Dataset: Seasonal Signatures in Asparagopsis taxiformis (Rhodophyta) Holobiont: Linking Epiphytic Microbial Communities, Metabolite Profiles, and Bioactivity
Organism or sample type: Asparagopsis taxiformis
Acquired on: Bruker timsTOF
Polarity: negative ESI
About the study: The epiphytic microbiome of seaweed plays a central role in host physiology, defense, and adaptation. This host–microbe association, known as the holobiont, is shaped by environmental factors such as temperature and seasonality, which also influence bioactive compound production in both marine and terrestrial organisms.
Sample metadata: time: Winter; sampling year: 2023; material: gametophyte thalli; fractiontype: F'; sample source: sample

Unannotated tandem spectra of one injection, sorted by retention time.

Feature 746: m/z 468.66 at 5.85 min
strong (>30%): 126.91

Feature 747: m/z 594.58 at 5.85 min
strong (>30%): 126.91
weak (<5%): 299.95

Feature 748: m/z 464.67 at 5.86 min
strong (>30%): 126.90
medium (5-30%): 308.82

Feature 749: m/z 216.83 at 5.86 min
strong (>30%): 172.84

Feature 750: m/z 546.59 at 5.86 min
strong (>30%): 126.91
weak (<5%): 320.76 400.87

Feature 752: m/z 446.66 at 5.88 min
strong (>30%): 126.91

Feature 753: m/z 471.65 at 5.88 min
strong (>30%): 126.91 143.16 229.89

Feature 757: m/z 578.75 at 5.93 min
strong (>30%): 228.81 230.81 334.96 336.96

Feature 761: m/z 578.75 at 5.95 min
strong (>30%): 126.90 141.05

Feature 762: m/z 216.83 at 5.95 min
strong (>30%): 172.84

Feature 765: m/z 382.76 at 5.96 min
strong (>30%): 170.84 172.84
medium (5-30%): 174.84 214.84

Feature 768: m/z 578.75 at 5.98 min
strong (>30%): 126.90 172.85

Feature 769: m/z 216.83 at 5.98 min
strong (>30%): 172.84

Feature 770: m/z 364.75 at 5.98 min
strong (>30%): 126.91

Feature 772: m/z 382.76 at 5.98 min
strong (>30%): 172.84
medium (5-30%): 126.91 170.84 174.84 216.83

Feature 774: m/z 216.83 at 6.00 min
strong (>30%): 172.84

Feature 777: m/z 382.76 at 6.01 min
strong (>30%): 170.85 172.84 174.84
medium (5-30%): 216.83

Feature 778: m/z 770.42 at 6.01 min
strong (>30%): 126.91
medium (5-30%): 200.92 202.92 216.83 286.74 288.74 320.83 321.83 348.75 398.73 400.75 402.75
weak (<5%): 244.82 321.83 343.87 346.76 404.75 530.66 610.59

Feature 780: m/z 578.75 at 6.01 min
strong (>30%): 254.75

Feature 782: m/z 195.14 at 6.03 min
strong (>30%): 195.14

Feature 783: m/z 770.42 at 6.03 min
strong (>30%): 126.91
medium (5-30%): 202.92 216.83 286.74 288.74 400.75
weak (<5%): 112.84 200.92 268.37 284.74 290.83 320.83 322.82 346.76 372.75 374.75 402.75

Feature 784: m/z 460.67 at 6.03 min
strong (>30%): 292.84

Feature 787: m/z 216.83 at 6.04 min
strong (>30%): 172.84

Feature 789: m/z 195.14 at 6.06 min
strong (>30%): 195.14

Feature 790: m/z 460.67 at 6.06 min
strong (>30%): 126.90 349.09

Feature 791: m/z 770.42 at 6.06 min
strong (>30%): 126.91
medium (5-30%): 200.92 202.92 286.74 288.74 318.82 400.75
weak (<5%): 218.83 284.74 319.83 320.83 320.85 322.84 324.84 346.75 372.75 414.79 667.39

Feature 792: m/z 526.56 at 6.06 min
strong (>30%): 126.91 250.75
medium (5-30%): 190.90 206.80

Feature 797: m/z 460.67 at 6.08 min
strong (>30%): 126.91 441.18

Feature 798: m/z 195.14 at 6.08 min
strong (>30%): 195.14

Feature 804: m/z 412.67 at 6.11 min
strong (>30%): 306.90

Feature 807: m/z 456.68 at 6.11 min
strong (>30%): 126.91 350.88

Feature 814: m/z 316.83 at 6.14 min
strong (>30%): 116.97

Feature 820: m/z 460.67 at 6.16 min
strong (>30%): 126.90

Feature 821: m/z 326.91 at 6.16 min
strong (>30%): 326.91

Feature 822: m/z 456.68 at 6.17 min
strong (>30%): 144.91 206.95 294.91

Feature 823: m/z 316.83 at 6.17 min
strong (>30%): 100.08

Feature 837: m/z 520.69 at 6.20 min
strong (>30%): 204.80 220.91 286.80 364.72 364.73 366.73 413.12

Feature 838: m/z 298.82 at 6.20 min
strong (>30%): 221.07

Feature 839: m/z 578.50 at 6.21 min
strong (>30%): 252.75 254.75
medium (5-30%): 320.74
weak (<5%): 126.91 253.75 416.90 453.52 456.00

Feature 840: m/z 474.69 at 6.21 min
strong (>30%): 159.04
